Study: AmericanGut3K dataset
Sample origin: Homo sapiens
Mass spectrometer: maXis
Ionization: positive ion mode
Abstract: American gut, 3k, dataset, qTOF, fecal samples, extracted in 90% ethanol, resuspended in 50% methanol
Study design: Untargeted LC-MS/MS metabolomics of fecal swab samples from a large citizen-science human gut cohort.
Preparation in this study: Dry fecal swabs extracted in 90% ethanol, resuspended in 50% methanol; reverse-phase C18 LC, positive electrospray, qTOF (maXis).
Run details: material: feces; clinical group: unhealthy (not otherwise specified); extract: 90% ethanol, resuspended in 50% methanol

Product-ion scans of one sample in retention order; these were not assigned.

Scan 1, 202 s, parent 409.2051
87.0424	170
89.0579	182
103.0374	999
103.0729	176
133.0846	268
147.0642	114
151.0639	145
173.0781	227
177.1103	123
195.0913	161

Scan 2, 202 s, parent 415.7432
89.0583	235
103.0373	999
103.0736	187
133.0838	232
147.0637	147
173.0781	134
177.1111	153
191.0890	114
195.0913	146
239.1171	132

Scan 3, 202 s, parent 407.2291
87.0425	103
89.0584	203
103.0371	999
103.0739	131
133.0844	155
147.0632	137
173.0798	68
177.1099	109
191.0899	104
235.1148	95

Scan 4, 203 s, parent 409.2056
89.0581	179
103.0375	999
103.0735	206
104.0400	113
133.0854	282
173.0777	167
177.1106	129
195.0903	185
217.1069	158
235.1148	135

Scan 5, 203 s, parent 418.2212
89.0579	181
103.0370	999
103.0737	233
133.0840	196
147.0638	210
173.0773	311
195.0911	242
217.1049	135
239.1178	254
261.1309	136

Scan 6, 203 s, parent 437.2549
89.0582	323
103.0371	999
133.0842	330
147.0637	202
173.0783	164
177.1111	228
195.0911	149
217.1044	139
235.1142	170
239.1170	144

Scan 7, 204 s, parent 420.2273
87.0423	247
89.0582	246
103.0370	999
103.0723	149
124.0787	233
133.0834	306
146.0920	130
147.0635	213
162.0866	117
177.1114	162

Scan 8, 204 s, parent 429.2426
87.0425	212
89.0582	352
103.0371	999
103.0740	144
133.0836	345
147.0634	150
177.1093	151
191.0903	118
195.0922	115
235.1157	163

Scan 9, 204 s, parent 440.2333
89.0571	154
103.0373	999
133.0851	210
147.0629	141
151.0647	168
173.0787	218
195.0906	244
217.1030	277
239.1178	208
261.1334	153

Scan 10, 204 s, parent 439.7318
89.0579	203
103.0373	999
133.0843	238
147.0635	157
173.0782	207
195.0910	252
217.1045	223
235.1165	150
239.1176	158
261.1313	144

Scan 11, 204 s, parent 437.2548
87.0424	123
89.0583	249
103.0371	999
103.0728	174
131.0676	116
133.0843	260
147.0620	139
177.1101	164
191.0904	123
195.0927	154

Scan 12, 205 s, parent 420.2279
87.0420	181
89.0586	350
103.0373	999
103.0742	313
131.0686	143
133.0833	367
146.0935	177
162.0863	143
177.1107	206
191.0888	135

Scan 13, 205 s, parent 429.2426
87.0426	158
89.0578	260
103.0370	999
103.0740	195
133.0832	185
147.0626	175
173.0778	96
177.1099	133
195.0913	100
235.1167	143

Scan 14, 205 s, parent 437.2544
89.0582	201
103.0376	999
103.0737	157
133.0835	259
147.0634	188
173.0793	148
177.1108	202
195.0910	175
235.1162	139
239.1173	156

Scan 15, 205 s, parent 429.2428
87.0425	134
89.0587	256
103.0374	999
103.0733	146
133.0828	195
147.0632	165
173.0771	152
177.1105	141
191.0884	161
235.1161	103

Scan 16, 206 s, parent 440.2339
87.0425	154
103.0366	999
103.0736	160
147.0630	211
173.0776	244
195.0912	336
217.1031	197
235.1151	153
239.1183	270
283.1433	149

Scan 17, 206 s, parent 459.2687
87.0426	157
89.0585	410
103.0373	999
133.0839	434
147.0629	193
177.1102	250
195.0911	145
235.1156	166
239.1185	168
457.2245	144

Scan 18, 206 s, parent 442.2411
87.0425	201
89.0587	273
103.0371	999
103.0735	225
131.0700	105
133.0842	276
147.0630	225
177.1104	287
195.0926	194
239.1191	108

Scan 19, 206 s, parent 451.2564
87.0413	112
89.0582	386
103.0371	999
103.0731	112
133.0842	308
147.0639	140
177.1087	148
191.0885	90
195.0909	109
235.1155	115

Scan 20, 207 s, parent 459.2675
89.0582	204
103.0375	999
103.0734	168
133.0840	339
147.0634	201
173.0784	160
177.1099	215
195.0918	171
217.1044	165
235.1151	158

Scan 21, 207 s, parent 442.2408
87.0425	344
89.0582	363
103.0372	999
103.0728	276
124.0788	171
133.0837	334
146.0906	129
147.0620	162
162.0883	148
177.1085	166

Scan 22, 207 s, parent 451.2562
87.0426	126
89.0574	191
103.0371	999
103.0733	106
133.0838	237
147.0633	197
177.1104	118
191.0882	91
195.0902	104
235.1149	116

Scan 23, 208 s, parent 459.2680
89.0582	293
103.0375	999
103.0729	179
133.0840	412
147.0630	248
173.0774	225
177.1101	226
195.0909	189
217.1033	185
239.1190	170

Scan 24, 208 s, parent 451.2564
87.0437	82
89.0580	187
103.0374	999
103.0739	119
133.0834	224
147.0614	90
173.0800	117
177.1104	106
191.0902	85
217.1044	113

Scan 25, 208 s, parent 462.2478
89.0583	206
103.0367	999
133.0835	302
147.0621	140
173.0773	191
177.1089	169
195.0908	179
217.1037	203
239.1167	158
261.1317	130

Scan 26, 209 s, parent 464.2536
87.0416	189
89.0586	191
103.0372	999
103.0745	183
133.0834	216
147.0627	210
177.1109	223
195.0904	145
239.1155	136
461.7430	140

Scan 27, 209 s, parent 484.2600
87.0423	154
89.0581	242
103.0372	999
133.0839	244
147.0639	156
173.0790	174
195.0915	150
217.1049	207
235.1175	158
239.1182	155

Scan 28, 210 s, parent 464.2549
87.0424	189
89.0581	312
102.0667	109
103.0371	999
103.0731	175
124.0806	127
133.0833	269
146.0914	125
147.0647	146
177.1103	126

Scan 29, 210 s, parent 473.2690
87.0426	82
89.0586	198
103.0372	999
103.0742	110
133.0847	206
147.0622	183
177.1111	232
191.0881	110
195.0912	86
235.1153	144

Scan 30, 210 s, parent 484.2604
89.0581	299
103.0370	999
103.0728	192
133.0830	239
147.0627	297
173.0795	239
195.0920	292
217.1030	244
235.1136	185
349.1359	269

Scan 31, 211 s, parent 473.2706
87.0420	128
89.0584	298
103.0372	999
103.0736	134
131.0679	108
133.0836	234
173.0778	153
177.1100	113
191.0877	162
235.1164	139

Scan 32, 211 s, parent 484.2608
89.0571	295
103.0374	999
103.0723	174
133.0831	239
147.0644	245
191.0907	150
195.0903	146
261.1313	166
345.1427	213
349.1384	412

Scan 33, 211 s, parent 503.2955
89.0586	561
103.0372	999
133.0841	442
147.0624	210
177.1101	338
195.0909	182
221.1380	182
261.1313	183
494.7823	269
503.2945	230

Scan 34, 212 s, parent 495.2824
89.0584	247
103.0371	999
103.0731	83
133.0838	326
147.0634	222
155.0973	84
177.1104	162
221.1373	114
235.1145	152
239.1173	97

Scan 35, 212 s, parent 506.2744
87.0420	141
89.0578	227
103.0374	999
133.0836	260
147.0619	150
195.0924	200
217.1054	129
239.1203	139
497.2557	117
506.2738	139

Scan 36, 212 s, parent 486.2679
87.0424	246
89.0575	233
103.0370	999
103.0734	214
133.0841	385
147.0625	165
177.1105	174
228.1271	148
345.1442	270
349.1380	172

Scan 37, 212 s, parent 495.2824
87.0426	119
89.0579	290
103.0373	999
133.0845	209
147.0641	145
177.1098	161
191.0882	99
195.0910	109
217.1041	92
235.1167	119

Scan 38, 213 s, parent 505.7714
89.0583	301
103.0371	999
103.0727	152
133.0834	238
147.0632	208
195.0918	179
217.1040	157
239.1172	192
261.1317	154
505.7689	310

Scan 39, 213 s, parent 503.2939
87.0427	156
89.0578	273
103.0371	999
133.0840	274
147.0642	225
177.1110	161
191.0894	123
195.0909	134
261.1314	105
503.2951	113

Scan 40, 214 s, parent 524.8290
87.0430	241
89.0584	567
103.0373	999
124.0808	210
133.0843	662
147.0639	219
177.1101	396
221.1397	188
516.7962	240
523.2690	274

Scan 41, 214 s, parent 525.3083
89.0581	437
103.0375	999
133.0832	598
147.0635	196
177.1103	415
217.1042	177
239.1181	226
516.7942	245
523.2678	270
525.3044	367

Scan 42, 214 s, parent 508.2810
87.0422	244
89.0581	346
103.0371	999
124.0809	131
133.0838	384
147.0640	236
168.1049	121
177.1096	205
191.0882	137
505.7688	139

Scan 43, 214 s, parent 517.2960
87.0425	171
89.0580	398
103.0370	999
103.0733	183
104.0410	119
133.0844	395
147.0632	185
151.0651	106
177.1094	251
191.0894	141

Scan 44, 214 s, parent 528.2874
87.0424	134
89.0581	246
103.0371	999
133.0841	252
147.0651	166
177.1105	152
195.0915	132
235.1160	164
239.1155	127
528.2864	267

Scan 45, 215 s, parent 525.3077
89.0579	290
103.0370	999
133.0846	375
147.0633	193
177.1101	239
195.0919	180
217.1040	234
235.1147	226
516.7930	246
525.3059	491

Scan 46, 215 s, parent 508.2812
87.0428	217
89.0583	308
103.0368	999
131.0691	154
133.0837	235
147.0633	160
177.1110	211
184.0982	177
228.1260	156
235.1156	194

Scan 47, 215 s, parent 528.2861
89.0580	340
103.0377	999
133.0835	300
147.0646	242
177.1094	183
191.0887	180
195.0937	213
217.1055	170
261.1284	181
528.2894	307

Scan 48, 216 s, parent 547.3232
89.0584	470
103.0371	999
133.0840	627
147.0621	210
177.1100	352
261.1304	204
538.8112	322
545.2875	311
545.7899	203
547.3209	615

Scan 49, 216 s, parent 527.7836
87.0423	146
89.0581	315
103.0369	999
124.0795	155
133.0834	306
147.0627	221
177.1103	156
195.0913	207
525.3078	160
527.7844	222

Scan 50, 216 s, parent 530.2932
87.0423	167
89.0581	340
103.0373	999
103.0743	138
133.0838	376
147.0612	141
177.1129	164
235.1179	133
527.7859	204
528.2847	118

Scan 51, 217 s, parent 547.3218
87.0425	153
89.0581	424
103.0375	999
133.0842	520
147.0627	301
177.1100	293
239.1183	154
538.8089	305
539.3083	200
547.3204	574

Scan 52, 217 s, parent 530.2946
87.0418	150
89.0575	321
102.0666	144
103.0375	999
133.0847	294
146.0913	155
147.0644	148
177.1107	245
250.1411	144
527.7858	188

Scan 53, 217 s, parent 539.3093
89.0580	314
103.0371	999
103.0738	164
133.0840	252
147.0637	189
177.1106	206
191.0907	106
195.0898	104
235.1174	168
239.1153	99

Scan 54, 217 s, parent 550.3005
87.0424	155
89.0589	310
103.0372	999
133.0843	218
147.0643	172
239.1198	166
261.1302	242
547.3232	266
547.8271	152
550.2953	320

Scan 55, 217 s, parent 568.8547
87.0429	194
89.0569	945
133.0832	952
177.1111	833
221.1378	400
232.1240	198
265.1659	213
295.6833	289
560.3434	234
567.2977	999

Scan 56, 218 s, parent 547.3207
87.0420	215
89.0578	286
103.0372	999
133.0840	455
147.0629	177
177.1098	176
191.0842	161
538.8103	243
539.3100	176
547.3212	648

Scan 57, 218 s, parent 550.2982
89.0576	343
103.0374	999
103.0736	161
133.0839	336
147.0634	160
177.1111	190
235.1163	168
239.1186	161
547.8246	153
550.3015	246

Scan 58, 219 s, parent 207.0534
147.0382	34
152.0527	57
153.0509	72
153.1231	32
154.0472	32
171.0536	33
179.0590	999
180.0614	133
197.0696	56
207.0531	913

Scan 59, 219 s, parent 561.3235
87.0427	176
89.0577	310
103.0374	999
133.0849	453
147.0632	272
177.1104	197
191.0898	128
235.1160	118
239.1165	106
261.1341	111

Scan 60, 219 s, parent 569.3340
89.0580	390
103.0369	999
133.0838	520
147.0633	284
151.0652	139
177.1107	286
217.1044	140
239.1165	126
560.8244	340
569.3352	630
